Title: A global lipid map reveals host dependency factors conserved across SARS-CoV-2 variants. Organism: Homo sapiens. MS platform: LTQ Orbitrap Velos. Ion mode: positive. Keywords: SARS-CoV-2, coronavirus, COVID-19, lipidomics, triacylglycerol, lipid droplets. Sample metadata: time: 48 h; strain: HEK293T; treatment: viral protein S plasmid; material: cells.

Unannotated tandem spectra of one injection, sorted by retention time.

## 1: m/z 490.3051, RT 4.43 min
Major [>20%]: m/z 102.124,389.240,392.354,416.371,431.900,433.022,441.179,472.363,473.300,481.366

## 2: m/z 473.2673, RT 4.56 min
Minor [<20%]: m/z 281.111,353.356
Major [>20%]: m/z 311.174,315.137,357.248,388.065,415.143,454.458,455.776,456.488

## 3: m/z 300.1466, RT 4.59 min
Minor [<20%]: m/z 127.163,128.069,133.065,140.175,168.964,191.196,239.221,239.250
Major [>20%]: m/z 300.146

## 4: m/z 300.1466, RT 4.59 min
Minor [<20%]: m/z 90.065,244.129,254.196,268.280,273.106,281.205,283.197
Major [>20%]: m/z 238.281,239.249,282.301

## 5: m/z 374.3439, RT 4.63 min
Minor [<20%]: m/z 91.043,113.102,136.110,283.225,286.051,312.305,338.335,356.358,357.100
Major [>20%]: m/z 282.354

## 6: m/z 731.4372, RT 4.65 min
Major [>20%]: m/z 228.817,291.942,475.383,621.255,624.125,649.061,650.124,671.060,687.645,713.289

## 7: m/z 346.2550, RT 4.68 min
Minor [<20%]: m/z 118.111,119.110,200.201,211.168,264.257,284.353,286.201
Major [>20%]: m/z 254.293,285.344,328.252

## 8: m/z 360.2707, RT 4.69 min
Minor [<20%]: m/z 152.039,225.216,274.135,278.224,302.770,324.367
Major [>20%]: m/z 118.113,132.146,200.226,214.149

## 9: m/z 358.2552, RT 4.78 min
Minor [<20%]: m/z 153.167,174.800,228.907,269.846,276.179,287.907,299.914,323.989,338.886
Major [>20%]: m/z 358.255

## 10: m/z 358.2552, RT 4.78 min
Major [>20%]: m/z 200.189,241.199,265.277,266.290,284.219,292.213,297.242,316.996,322.308,339.707

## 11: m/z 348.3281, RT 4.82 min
Minor [<20%]: m/z 91.025,92.105,330.343,331.149
Major [>20%]: m/z 256.319

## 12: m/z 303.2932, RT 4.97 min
Minor [<20%]: m/z 105.034,105.070,134.164,139.889,220.972,225.092,240.236
Major [>20%]: m/z 241.237,242.240,303.291

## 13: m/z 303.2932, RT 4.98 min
Major [>20%]: m/z 240.239,241.226,242.216

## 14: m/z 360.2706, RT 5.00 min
Minor [<20%]: m/z 117.984,214.272,268.272,284.314,315.325,325.222,330.793,343.362
Major [>20%]: m/z 278.305,311.272

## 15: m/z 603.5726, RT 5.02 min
Minor [<20%]: m/z 592.471
Major [>20%]: m/z 301.343,302.333,341.321,521.104,543.313,550.783,585.387,586.356,587.407

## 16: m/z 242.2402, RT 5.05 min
Minor [<20%]: m/z 81.072,135.997,183.170
Major [>20%]: m/z 86.075,110.031,184.228,196.184,210.178,213.220,225.220

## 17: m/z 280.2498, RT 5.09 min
Minor [<20%]: m/z 167.009,183.149,184.169,194.144,206.173,214.200,222.274,252.020
Major [>20%]: m/z 262.257,263.318

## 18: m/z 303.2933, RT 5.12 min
Minor [<20%]: m/z 105.071,113.883,135.115,176.213,220.971,225.093,240.234
Major [>20%]: m/z 241.237,242.240

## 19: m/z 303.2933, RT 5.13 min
Major [>20%]: m/z 240.276,241.254,242.257

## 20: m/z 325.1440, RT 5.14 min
Minor [<20%]: m/z 109.147,123.018,226.117,279.310,290.277,308.339
Major [>20%]: m/z 142.971,263.233,264.228,307.216

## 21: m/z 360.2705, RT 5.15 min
Minor [<20%]: m/z 181.105,209.023,214.167,341.807,343.272
Major [>20%]: m/z 200.229,268.279,311.171,319.226,342.413

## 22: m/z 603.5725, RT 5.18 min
Major [>20%]: m/z 332.363,419.274,465.480,521.123,524.889,543.236,544.235,545.263,585.776,586.467

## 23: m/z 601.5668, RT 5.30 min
Major [>20%]: m/z 409.354,419.304,517.142,519.024,540.229,541.180,543.293,565.369,583.230,584.434

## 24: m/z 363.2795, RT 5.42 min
Minor [<20%]: m/z 255.254,327.304,363.275
Major [>20%]: m/z 266.250,302.227

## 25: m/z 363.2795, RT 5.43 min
Minor [<20%]: m/z 195.126,227.226,247.157,254.267,266.274,327.336,345.284
Major [>20%]: m/z 302.257

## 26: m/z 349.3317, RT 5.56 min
Minor [<20%]: m/z 111.142,137.117,212.226,213.176
Major [>20%]: m/z 90.993,136.053,211.196,240.304,241.298,256.277

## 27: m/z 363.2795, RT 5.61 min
Minor [<20%]: m/z 327.302,363.280
Major [>20%]: m/z 266.250,302.227

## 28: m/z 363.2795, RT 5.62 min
Minor [<20%]: m/z 99.009,247.220,266.272
Major [>20%]: m/z 302.221,327.302

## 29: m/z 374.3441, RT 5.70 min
Minor [<20%]: m/z 91.041,147.157,212.143,228.223,239.235,257.222,296.223
Major [>20%]: m/z 282.303,333.076,356.236

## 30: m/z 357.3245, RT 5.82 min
Minor [<20%]: m/z 137.135,159.109,215.836,299.991,314.298,348.704
Major [>20%]: m/z 265.271,283.346,299.272,339.410

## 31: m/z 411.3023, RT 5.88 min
Minor [<20%]: m/z 311.273,312.300,327.137,345.362,369.248,375.251,393.453,394.343
Major [>20%]: m/z 117.160,353.301

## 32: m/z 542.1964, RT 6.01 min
Minor [<20%]: m/z 341.176,342.333,386.775,507.358,512.896,523.627
Major [>20%]: m/z 484.242,492.257,524.620,525.483

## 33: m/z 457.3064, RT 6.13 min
Minor [<20%]: m/z 211.120,229.194,329.401,339.153,357.301,421.262,440.438,448.410
Major [>20%]: m/z 399.332,439.350

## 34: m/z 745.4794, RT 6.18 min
Minor [<20%]: m/z 414.315
Major [>20%]: m/z 184.080,397.298,457.543,596.834,663.239,685.822,687.403,727.391,728.583

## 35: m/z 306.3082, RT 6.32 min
Minor [<20%]: m/z 91.068,92.060
Major [>20%]: m/z 212.265,213.245

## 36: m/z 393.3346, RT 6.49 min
Minor [<20%]: m/z 279.273,311.116,341.213
Major [>20%]: m/z 135.112,155.017,248.227,335.243,349.290,374.367,375.324

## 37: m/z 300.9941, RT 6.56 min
Minor [<20%]: m/z 145.066
Major [>20%]: m/z 223.113,240.234,300.994

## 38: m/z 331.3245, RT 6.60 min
Minor [<20%]: m/z 268.264,331.326
Major [>20%]: m/z 269.268,270.272

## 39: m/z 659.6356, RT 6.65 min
Major [>20%]: m/z 329.337,365.777,441.431,460.338,546.444,584.373,623.378,640.988,641.667,642.516

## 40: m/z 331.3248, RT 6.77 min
Minor [<20%]: m/z 115.087,238.254,268.265
Major [>20%]: m/z 269.269,270.272,331.324

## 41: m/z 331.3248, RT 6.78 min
Minor [<20%]: m/z 115.083
Major [>20%]: m/z 268.266,269.262,270.258

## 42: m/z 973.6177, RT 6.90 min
Major [>20%]: m/z 599.343,686.433,732.569,891.238,912.560,913.267,914.664,915.729,921.757,955.652

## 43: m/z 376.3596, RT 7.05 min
Minor [<20%]: m/z 137.165,241.266,291.150,358.340
Major [>20%]: m/z 91.072,136.043,239.239,240.295,268.284,284.227

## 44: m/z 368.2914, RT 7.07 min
Minor [<20%]: m/z 91.055,238.254,240.270,241.273,275.235,276.228,330.318,331.321,332.325
Major [>20%]: m/z 368.292

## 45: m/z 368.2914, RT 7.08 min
Minor [<20%]: m/z 238.260,240.297,274.331,275.290,276.295,332.284,350.172,351.318
Major [>20%]: m/z 330.329,331.321

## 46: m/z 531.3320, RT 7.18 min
Minor [<20%]: m/z 296.267,443.381,471.368,472.419,485.461,494.931,512.461
Major [>20%]: m/z 295.260,473.371,513.449

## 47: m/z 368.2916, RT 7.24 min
Minor [<20%]: m/z 91.075,241.275,274.268,332.413,350.165,351.154
Major [>20%]: m/z 275.234,276.222,330.355,331.370

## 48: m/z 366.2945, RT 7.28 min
Minor [<20%]: m/z 91.128,273.312,348.356
Major [>20%]: m/z 240.305,274.265,330.381

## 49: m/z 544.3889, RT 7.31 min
Minor [<20%]: m/z 102.128,135.082,148.876,229.067,320.999,324.014,459.813,493.583
Major [>20%]: m/z 277.164,295.175

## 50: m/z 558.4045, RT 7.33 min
Minor [<20%]: m/z 456.677,471.436,500.367,539.661,540.537
Major [>20%]: m/z 295.168,419.269,420.331,457.375,541.389

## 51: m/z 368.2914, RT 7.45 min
Minor [<20%]: m/z 136.163,309.270,350.358
Major [>20%]: m/z 91.114,240.300,241.297,275.289,276.232,330.358,331.397

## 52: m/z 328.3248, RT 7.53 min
Minor [<20%]: m/z 119.140,185.173,198.927,201.156,211.088,268.220,283.164,311.278
Major [>20%]: m/z 116.995,286.289

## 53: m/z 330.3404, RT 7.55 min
Minor [<20%]: m/z 238.255,239.263,268.266,269.269,312.327
Major [>20%]: m/z 330.342

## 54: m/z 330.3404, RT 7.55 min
Minor [<20%]: m/z 312.347
Major [>20%]: m/z 238.246,268.300,269.279

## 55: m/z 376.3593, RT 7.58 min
Minor [<20%]: m/z 111.128,239.281,240.202,252.152,268.296,283.325,284.267,358.408
Major [>20%]: m/z 91.023,136.016

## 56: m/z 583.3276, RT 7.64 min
Minor [<20%]: m/z 416.176,421.388,442.248,452.954,501.468,509.295,525.464,566.408
Major [>20%]: m/z 341.341,565.350

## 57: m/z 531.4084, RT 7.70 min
Minor [<20%]: m/z 104.108,184.054,513.399,531.406
Major [>20%]: m/z 184.075,185.078,186.079

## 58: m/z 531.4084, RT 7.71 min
Minor [<20%]: m/z 511.482
Major [>20%]: m/z 184.028,185.045,186.000,512.423,513.389

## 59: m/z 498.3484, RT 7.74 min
Minor [<20%]: m/z 105.110,185.051,186.155,478.402,481.421
Major [>20%]: m/z 184.039,479.436,480.402

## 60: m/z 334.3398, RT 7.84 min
Minor [<20%]: m/z 90.999,92.113,242.228,316.364
Major [>20%]: m/z 240.261,241.237
